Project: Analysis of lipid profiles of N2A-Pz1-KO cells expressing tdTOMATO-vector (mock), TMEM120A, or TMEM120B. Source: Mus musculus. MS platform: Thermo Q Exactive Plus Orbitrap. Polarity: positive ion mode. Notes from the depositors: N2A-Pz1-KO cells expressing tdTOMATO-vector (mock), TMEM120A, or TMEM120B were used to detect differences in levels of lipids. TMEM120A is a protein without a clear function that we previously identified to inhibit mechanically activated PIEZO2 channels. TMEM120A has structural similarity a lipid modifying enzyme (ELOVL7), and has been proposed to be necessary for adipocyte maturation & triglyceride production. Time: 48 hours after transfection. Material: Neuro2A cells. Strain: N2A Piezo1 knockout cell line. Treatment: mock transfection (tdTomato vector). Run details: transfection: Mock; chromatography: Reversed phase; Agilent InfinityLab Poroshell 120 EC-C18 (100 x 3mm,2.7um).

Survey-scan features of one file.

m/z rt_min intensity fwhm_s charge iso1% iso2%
474.284 6.61 3.0e6 12 1 29 5
404.206 6.61 9.7e6 12 1 24 3
387.179 6.61 6.4e6 12 1 24 3
488.300 6.61 1.3e6 12 1 31 6
432.237 6.62 2.3e6 12 1 26 4
409.161 6.62 2.0e6 12 1 24 3
318.281 7.03 1.1e6 11 1 17 1
327.008 7.20 7.2e5 56 - - -
315.122 7.34 1.5e6 58 1 21 1
332.149 7.35 1.8e6 58 1 19 -
337.104 7.36 1.7e6 60 - - -
402.227 7.36 8.0e5 51 - - -
502.315 7.37 9.7e5 12 1 34 7
432.237 7.38 2.2e6 11 1 27 -
415.211 7.38 1.3e6 12 1 26 3
301.284 7.39 9.0e5 12 1 22 2
304.299 7.43 1.3e6 12 - - -
387.192 7.68 1.1e6 12 1 21 -
304.284 7.79 9.0e5 19 1 18 -
327.077 7.96 1.4e6 13 1 18 -
316.320 7.97 1.5e6 32 - - -
430.887 7.99 2.8e6 23 - - -
452.869 7.99 1.4e6 22 - - -
450.872 7.99 8.0e5 22 - - -
449.911 8.05 1.1e6 23 - - -
432.884 8.08 2.2e6 23 - - -
447.914 8.08 1.3e6 23 - - -
454.866 8.08 1.2e6 22 1 11 -
445.917 8.08 7.2e5 23 - - -
365.135 8.09 4.6e6 20 - - -
444.273 8.09 3.9e6 21 - - -
428.890 8.09 1.5e6 23 - - -
434.881 8.09 9.8e5 22 - - -
332.330 8.13 1.5e6 12 1 26 3
445.277 8.13 1.1e6 20 - - -
366.138 8.14 1.0e6 20 - - -
343.153 8.16 1.0e7 21 1 22 -
360.180 8.16 6.7e6 20 1 22 -
430.258 8.16 6.3e6 21 1 28 -
416.242 8.16 8.1e5 21 1 27 -
388.211 8.17 1.5e6 20 - - -
352.305 8.25 1.1e6 21 - - -
308.279 8.38 2.6e6 19 1 18 -
326.377 8.40 8.1e5 12 - - -
621.302 8.43 1.1e6 16 1 29 -
500.370 8.45 3.1e6 15 1 29 5
313.143 8.45 8.0e5 11 - - -
406.279 8.46 6.2e6 18 1 22 3
486.354 8.46 2.6e6 16 1 30 -
361.221 8.46 8.1e7 15 1 20 2
378.248 8.46 5.7e7 15 1 21 2
448.326 8.46 2.6e7 18 1 26 4
462.341 8.46 1.7e7 17 1 27 5
399.250 8.46 7.5e6 14 1 20 2
743.417 8.46 6.0e6 11 1 40 -
434.310 8.46 3.4e6 18 1 25 4
366.263 8.47 8.7e5 21 - - -
383.203 8.50 2.4e7 17 1 19 2
399.177 8.50 8.8e5 16 1 22 -
330.336 8.52 9.6e5 13 - - -
468.307 8.56 8.7e6 11 1 24 -
490.289 8.57 8.9e5 13 - - -
301.140 8.58 8.3e5 20 - - -
402.357 8.74 2.1e6 11 1 28 -
634.451 8.75 7.2e5 12 1 35 9
494.323 8.79 1.4e7 22 1 26 4
500.276 8.79 3.6e6 18 1 29 5
516.305 8.79 2.1e6 19 1 25 -
528.292 8.80 9.2e5 25 1 28 5
590.425 8.83 8.7e5 12 1 32 -
339.289 8.84 8.0e5 18 1 22 -
476.276 8.85 1.2e6 21 1 28 -
599.318 8.85 1.9e6 12 1 30 6
581.307 8.85 1.6e6 11 1 31 6
312.253 8.86 7.1e5 14 1 22 -
452.276 8.90 1.4e7 21 1 24 3
474.258 8.90 1.1e6 20 1 23 -
524.297 8.91 2.5e6 20 1 27 5
546.399 8.91 8.7e5 13 1 32 8
403.232 8.95 3.0e6 13 1 22 -
490.337 8.97 1.1e6 14 1 27 6
504.352 8.97 8.2e5 12 - - -
482.323 8.98 2.1e6 12 1 27 -
600.467 9.03 8.1e5 11 1 33 7
502.372 9.03 8.0e5 13 - - -
400.341 9.05 1.5e6 12 1 25 -
428.373 9.06 2.0e6 12 1 26 4
568.339 9.10 1.2e6 19 1 34 5
556.441 9.10 1.1e6 11 1 29 5
304.247 9.11 6.0e6 13 1 20 1
520.339 9.11 3.9e6 21 1 27 5
544.339 9.11 3.1e6 19 1 32 6
542.321 9.11 7.9e5 13 1 29 -
309.203 9.11 7.3e5 12 1 19 -
512.415 9.17 1.1e6 12 1 30 5
508.339 9.20 1.1e6 20 1 29 4
526.292 9.21 9.0e6 18 1 31 5
480.298 9.21 7.3e5 20 - - -
524.274 9.22 2.9e6 19 1 28 -
548.274 9.23 8.8e5 18 1 35 -
502.292 9.23 3.2e7 19 1 28 5
478.292 9.23 1.9e7 20 1 25 -
426.357 9.23 7.4e5 16 1 29 -
358.367 9.26 1.7e6 12 1 23 3
306.263 9.26 1.0e6 12 1 17 -
468.389 9.27 1.1e6 11 - - -
466.292 9.31 1.1e6 21 1 28 -
550.289 9.32 7.2e5 18 - - -
570.354 9.36 1.2e6 21 1 33 7
658.509 9.36 8.3e5 18 1 40 -
424.362 9.37 9.8e5 13 1 25 -
496.339 9.41 6.2e7 12 1 26 4
518.321 9.41 1.1e7 13 1 27 4
601.334 9.43 2.5e6 11 1 31 7
583.323 9.43 2.3e6 11 1 28 6
614.482 9.43 1.1e6 14 1 34 8
546.354 9.44 1.9e6 16 1 33 27
475.296 9.44 9.4e5 11 1 34 -
528.307 9.47 8.9e6 20 1 29 -
380.336 9.47 7.8e5 12 1 24 -
526.313 9.49 3.6e6 12 1 29 -
307.226 9.49 3.0e6 11 1 21 3
430.388 9.50 3.8e6 12 - - -
375.156 9.51 1.9e6 11 1 25 -
454.292 9.52 2.5e6 11 1 24 5
370.200 9.53 7.1e6 12 1 25 3
570.456 9.54 1.3e6 11 - - -
353.174 9.55 1.5e6 11 - - -
400.378 9.55 7.9e5 11 - - -
431.392 9.55 1.0e6 12 - - -
339.289 9.57 1.4e6 12 1 22 -
504.307 9.58 1.6e7 17 1 28 5
336.310 9.60 8.0e5 11 1 21 -
529.398 9.61 9.1e6 12 1 27 5
551.380 9.61 1.7e6 13 1 30 7
522.355 9.61 8.2e7 22 1 29 5
544.336 9.61 1.6e7 21 1 28 5
526.430 9.62 1.2e6 17 1 41 7
450.276 9.67 9.3e5 11 - - -
482.404 9.71 1.5e6 11 1 27 6
487.351 9.71 1.1e6 11 1 30 5
464.292 9.71 8.6e5 12 1 28 -
480.308 9.74 6.9e7 21 1 26 4
959.608 9.75 1.3e6 9 1 48 16
315.174 9.77 9.7e5 11 1 26 -
650.438 9.80 1.7e6 15 - - -
572.370 9.80 7.2e5 18 1 37 8
548.370 9.80 1.4e6 22 - - -
438.378 9.81 1.1e6 16 1 29 5
346.258 9.81 8.1e5 23 - - -
672.524 9.81 7.2e5 10 1 43 9
482.359 9.82 2.0e7 10 1 28 4
504.341 9.82 3.2e6 9 1 26 -
529.529 9.84 7.1e5 11 1 35 8
510.355 9.85 7.8e5 10 1 29 -
556.396 9.87 2.1e6 11 1 30 5
628.498 9.90 9.0e5 11 1 35 9
530.323 9.92 4.4e6 20 1 30 5
394.352 9.93 7.2e5 17 1 25 -
440.313 9.97 1.6e6 11 1 24 -
584.472 9.99 9.7e5 11 1 35 6
508.375 10.03 4.5e6 12 1 31 5
302.245 10.05 1.5e6 11 - - -
540.446 10.07 1.0e6 11 1 31 6
506.324 10.12 7.8e6 21 1 29 5
724.409 10.18 1.7e6 12 1 41 10
496.420 10.18 1.0e6 11 1 27 5
682.362 10.18 9.7e5 12 1 40 9
739.428 10.18 8.1e5 11 - - -
654.331 10.19 5.3e6 11 1 36 8
637.304 10.19 3.4e6 11 1 37 8
659.286 10.19 1.4e6 10 1 36 8
738.425 10.20 1.8e6 12 - - -
452.394 10.28 8.5e5 12 1 26 -
524.371 10.30 2.0e7 12 1 29 5
546.352 10.30 3.5e6 13 1 28 5
482.324 10.42 5.0e6 11 1 26 4
696.480 10.43 1.2e6 11 1 36 9
598.488 10.43 7.5e5 11 1 34 7
532.339 10.44 1.2e6 20 1 30 6
550.386 10.45 6.1e6 13 1 30 6
572.368 10.45 1.1e6 11 1 34 6
554.462 10.52 8.1e5 11 1 31 6
440.409 10.54 1.1e6 12 1 27 -
508.339 10.57 1.1e7 24 1 29 5
348.274 10.57 7.2e5 13 1 20 -
353.266 10.57 3.4e6 11 1 20 2
348.310 10.57 1.6e6 11 1 21 2
304.261 10.58 1.2e6 13 1 21 2
331.284 10.59 2.4e6 11 - - -
530.321 10.59 1.5e6 24 - - -
313.273 10.59 9.4e5 12 - - -
510.435 10.61 7.5e5 12 1 30 5
532.373 10.72 7.8e5 11 1 30 -
510.391 10.73 5.6e6 12 1 29 5
379.281 10.77 1.5e6 12 1 24 -
357.299 10.78 1.1e6 12 1 23 -
374.326 10.79 1.4e6 11 1 24 3
309.242 10.80 2.3e6 10 1 20 -
413.323 10.83 1.2e7 11 1 26 3
408.368 10.83 7.2e6 11 1 24 3
391.341 10.83 5.8e6 11 1 26 3
436.399 10.83 1.1e6 10 1 27 4
368.424 10.83 8.2e5 12 1 25 -
534.355 10.85 1.6e6 21 1 31 5
468.344 10.85 1.2e6 11 1 25 -
487.446 10.92 1.4e6 10 - - -
439.339 11.00 2.2e6 13 1 26 3
346.274 11.00 2.1e6 10 1 23 3
351.229 11.01 8.7e5 10 - - -
434.383 11.02 1.6e6 14 1 28 3
417.357 11.03 7.6e5 13 1 24 -
327.229 11.05 9.2e5 9 1 23 -
322.274 11.06 1.1e6 11 1 22 -
473.431 11.17 2.1e6 12 1 30 -
408.308 11.17 1.4e6 11 1 26 -
552.402 11.17 8.1e5 12 1 32 6
406.352 11.18 7.8e5 12 1 25 -
339.286 11.19 1.5e7 12 1 20 2
317.304 11.19 1.1e7 11 1 21 2
334.331 11.19 6.9e6 11 1 22 2
431.384 11.19 1.0e6 11 - - -
655.584 11.19 7.1e5 9 1 42 -
348.289 11.27 1.3e6 13 1 26 -
306.276 11.36 1.4e6 15 1 20 -
365.302 11.39 4.0e6 12 1 23 3
360.347 11.39 4.0e6 11 1 23 3
343.320 11.39 3.0e6 11 1 23 -
536.370 11.43 3.0e6 21 1 31 5
310.310 11.43 1.5e6 11 1 23 3
359.315 11.45 2.6e6 10 1 22 2
376.342 11.45 2.4e6 11 1 23 3
341.305 11.45 7.5e5 11 1 22 -
381.297 11.46 2.7e6 12 1 23 3
437.287 11.48 1.0e6 10 1 25 4
432.331 11.49 3.7e6 11 1 24 3
327.227 11.59 7.9e5 12 - - -
441.354 11.67 9.4e6 12 1 28 4
436.399 11.67 8.1e6 11 1 26 4
419.372 11.67 5.0e6 11 1 27 3
464.430 11.68 1.0e6 10 1 31 5
610.407 11.73 7.6e5 14 - - -
478.388 11.75 7.5e6 11 1 33 5
492.404 11.75 5.1e6 11 - - -
464.373 11.75 7.8e5 11 1 36 5
391.283 11.78 1.4e7 11 1 26 3
413.265 11.78 2.0e6 11 1 27 4
436.342 11.78 1.7e6 11 - - -
493.407 11.79 1.7e6 11 - - -
736.511 11.80 3.9e6 12 1 44 10
371.315 11.84 7.0e6 11 1 24 -
393.296 11.84 1.4e6 12 1 25 -
416.373 11.84 1.1e6 12 1 26 4
458.419 11.85 2.9e6 12 1 30 5
388.341 11.85 2.0e6 11 1 26 -
472.435 11.85 1.9e6 12 1 35 -
325.309 11.85 1.8e6 11 1 23 -
365.302 11.85 1.0e6 11 1 20 2
678.902 11.91 3.8e6 10 2 76 -
763.530 11.94 8.5e5 12 1 24 5
762.526 11.98 2.0e6 12 - - -
577.363 11.98 1.3e6 10 1 25 -
1153.719 12.00 7.9e5 11 1 69 27
577.865 12.01 8.7e5 12 2 37 -
345.336 12.03 1.1e7 11 1 23 3
362.362 12.03 9.7e6 11 1 23 3
367.317 12.04 1.3e7 11 1 24 3
711.646 12.04 7.8e5 8 1 46 10
606.448 12.04 7.6e5 13 1 33 -
390.393 12.04 8.8e5 10 1 29 -
312.325 12.05 1.2e6 13 1 23 -
336.289 12.10 8.5e5 10 1 25 -
425.446 12.16 7.9e5 8 1 29 -
540.425 12.19 4.3e6 12 1 35 6
338.341 12.20 3.7e7 11 1 25 3
774.279 12.20 8.4e5 36 - - -
675.675 12.21 1.6e6 7 1 49 13
360.323 12.22 1.0e7 10 1 23 3
383.399 12.22 3.5e6 12 1 27 -
722.532 12.23 1.5e6 12 1 39 -
329.242 12.25 7.9e5 11 - - -
460.362 12.27 7.1e6 11 1 28 -
465.318 12.27 2.0e6 8 1 26 4
488.394 12.29 1.0e6 10 1 30 -
934.639 12.29 7.3e5 9 1 65 22
838.558 12.29 7.2e5 13 1 50 -
530.441 12.33 7.7e5 14 - - -
734.495 12.36 8.4e5 15 1 43 7
441.297 12.42 1.4e6 22 1 28 -
876.558 12.42 1.3e6 11 1 50 -
692.918 12.42 1.2e6 9 2 75 -
852.558 12.42 1.2e6 15 1 48 13
350.302 12.43 8.4e5 10 1 22 -
575.502 12.43 7.7e5 16 1 44 -
328.320 12.46 7.2e6 10 1 21 2
520.435 12.46 3.0e6 19 1 36 -
765.545 12.49 1.3e6 15 - - -
478.367 12.49 9.1e5 11 1 33 6
760.511 12.49 7.3e5 15 1 47 -
419.315 12.51 1.1e7 22 1 29 4
506.420 12.51 5.0e6 20 1 33 -
625.518 12.51 1.7e6 13 1 45 10
907.529 12.51 1.4e6 11 1 50 17
882.568 12.51 1.3e6 25 - - -
902.574 12.52 5.2e6 13 1 54 -
464.373 12.52 1.5e6 23 1 31 -
640.586 12.52 1.2e6 12 - - -
764.542 12.53 2.8e6 15 - - -
675.542 12.55 3.5e6 11 1 43 9
570.546 12.55 1.4e6 11 - - -
759.586 12.57 2.3e6 11 - - -
780.537 12.58 3.5e6 28 1 48 14
339.289 12.58 2.3e6 15 - - -
775.547 12.58 1.8e6 15 - - -
594.472 12.58 1.7e6 11 1 38 9
793.577 12.58 1.6e6 16 - - -
397.382 12.58 1.1e6 11 1 33 6
678.505 12.59 2.5e7 12 1 41 9
700.487 12.59 1.9e6 11 1 40 7
760.589 12.60 8.8e5 12 1 28 10
792.573 12.61 3.3e6 16 - - -
797.529 12.61 1.2e6 15 1 49 12
353.341 12.61 9.9e5 10 - - -
757.536 12.62 7.9e5 14 1 48 14
608.464 12.63 3.4e6 12 1 35 7
522.596 12.65 1.1e6 13 1 45 -
776.550 12.65 8.8e5 15 - - -
666.602 12.66 2.0e6 13 1 50 11
878.574 12.67 9.8e5 19 1 56 -
342.336 12.69 1.2e6 10 1 24 -
859.529 12.71 8.5e5 9 1 49 -
854.573 12.72 2.7e6 11 1 49 -
701.558 12.74 8.1e6 14 1 44 10
807.556 12.75 8.4e5 23 - - -
577.518 12.79 3.7e6 14 1 41 10
885.545 12.79 2.3e6 11 1 49 -
806.552 12.79 1.8e6 22 - - -
340.357 12.79 1.5e6 11 - - -
726.503 12.79 1.3e6 11 1 46 6
771.513 12.79 8.4e5 10 1 48 11
881.593 12.80 5.4e6 14 1 28 -
863.563 12.80 4.4e6 15 1 50 -
767.561 12.80 2.5e6 14 1 23 -
749.531 12.80 1.0e6 12 - - -
784.508 12.80 8.4e5 12 - - -
704.521 12.82 3.4e7 13 1 43 11
880.589 12.82 1.1e7 15 - - -
762.526 12.82 9.1e6 15 1 45 11
766.557 12.82 5.2e6 15 - - -
801.596 12.82 1.1e6 13 1 55 16
603.533 12.83 6.3e6 16 1 44 -
689.558 12.83 5.2e6 11 1 45 11
692.617 12.83 1.3e6 13 1 49 14
750.563 12.83 1.1e6 13 1 49 -
928.589 12.83 8.2e5 11 1 59 -
627.533 12.86 7.4e6 11 1 47 10
887.563 12.86 5.9e6 11 1 53 -
706.933 12.86 1.5e6 10 2 68 -
904.589 12.87 1.9e7 11 1 51 -
429.372 12.87 5.1e6 11 1 34 -
909.544 12.87 2.7e6 12 1 49 -
778.536 12.87 9.5e5 10 1 55 -
692.521 12.88 2.9e6 17 1 40 9
754.537 12.90 2.7e6 11 1 50 11
837.545 12.92 4.1e6 13 - - -
568.456 12.92 2.6e6 10 1 37 7
554.440 12.92 1.4e6 11 1 32 8
668.617 12.93 2.5e6 11 1 43 12
638.607 12.93 9.3e5 12 1 44 12
730.536 12.94 2.0e7 13 1 46 11
836.542 12.94 7.7e6 13 - - -
788.542 12.94 5.5e6 16 - - -
664.526 12.94 1.8e6 11 - - -
930.605 12.95 1.4e6 12 - - -
812.542 12.96 2.8e6 13 1 51 -
569.560 12.97 2.8e6 11 1 41 8
789.545 12.97 2.6e6 15 1 25 -
931.608 12.98 7.2e5 14 - - -
804.552 12.99 9.3e5 10 1 59 -
665.530 12.99 7.2e5 10 - - -
748.547 13.02 1.2e6 16 - - -
550.627 13.03 2.1e6 12 - - -
492.404 13.03 1.1e6 9 1 34 6
838.557 13.04 5.7e6 14 1 54 -
534.451 13.04 2.8e6 8 1 33 7
548.466 13.04 1.8e6 9 1 33 8
447.346 13.05 7.6e6 10 1 30 5
703.574 13.07 9.4e7 10 1 45 10
718.536 13.07 3.6e6 15 1 45 11
725.555 13.07 3.3e6 9 1 44 11
808.568 13.08 1.3e7 17 1 50 14
694.634 13.08 2.2e6 11 1 49 12
551.631 13.08 8.8e5 12 - - -
873.583 13.09 1.0e6 11 1 48 17
906.605 13.11 8.0e6 14 1 52 -
690.542 13.11 1.6e6 12 1 44 -
911.560 13.11 1.0e6 14 1 57 -
629.549 13.12 4.1e6 10 1 43 10
889.579 13.12 2.7e6 10 1 62 -
728.518 13.13 4.0e6 9 - - -
